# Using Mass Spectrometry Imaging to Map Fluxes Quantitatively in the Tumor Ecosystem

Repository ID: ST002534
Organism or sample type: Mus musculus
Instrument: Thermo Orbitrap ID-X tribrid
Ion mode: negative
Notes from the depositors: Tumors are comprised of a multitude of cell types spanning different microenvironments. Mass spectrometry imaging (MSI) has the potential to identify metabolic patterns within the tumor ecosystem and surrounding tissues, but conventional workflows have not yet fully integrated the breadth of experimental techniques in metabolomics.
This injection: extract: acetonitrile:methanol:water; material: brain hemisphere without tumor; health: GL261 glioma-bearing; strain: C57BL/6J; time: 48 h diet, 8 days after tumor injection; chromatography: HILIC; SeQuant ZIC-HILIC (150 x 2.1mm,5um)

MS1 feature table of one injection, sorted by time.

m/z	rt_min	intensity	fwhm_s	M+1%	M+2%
79.957	8.08	4.6e3	10	-	-
129.056	8.08	1.9e3	35	-	-
132.049	8.08	1.8e3	17	-	-
176.019	8.11	7.1e3	8	-	-
151.038	8.11	5.8e3	10	-	-
186.992	8.11	5.3e3	12	-	-
175.015	8.11	3.9e3	10	-	-
330.082	8.11	3.6e3	8	-	-
209.978	8.11	3.5e3	10	-	-
308.094	8.11	2.9e3	8	-	-
117.019	8.11	2.4e3	19	-	-
410.091	8.11	2.0e3	12	-	-
406.077	8.11	2.0e3	8	-	-
84.009	8.11	1.9e3	54	-	-
78.967	8.11	1.9e3	21	-	-
285.073	8.14	3.6e4	10	13	13
309.104	8.14	3.0e4	10	-	-
306.094	8.14	2.7e4	10	-	-
290.090	8.14	2.2e4	10	-	-
189.004	8.14	2.2e4	10	5	-
294.103	8.14	2.1e4	10	-	-
262.953	8.14	1.8e4	13	-	-
293.100	8.14	1.7e4	10	-	-
128.035	8.14	1.6e4	44	-	-
295.106	8.14	1.5e4	10	-	-
289.086	8.14	1.4e4	10	-	-
292.097	8.14	1.3e4	10	-	-
296.110	8.14	1.2e4	8	-	-
288.083	8.14	9.5e3	10	-	-
291.093	8.14	8.7e3	10	-	-
173.009	8.14	7.5e3	15	-	-
155.553	8.14	6.6e3	10	-	-
87.009	8.14	5.7e3	21	-	-
154.550	8.14	5.2e3	8	-	-
155.051	8.14	4.9e3	10	-	-
85.030	8.14	4.6e3	12	-	-
325.065	8.14	4.6e3	10	-	-
156.055	8.14	4.5e3	12	-	-
229.952	8.14	4.4e3	13	-	-
265.057	8.14	3.9e3	15	-	-
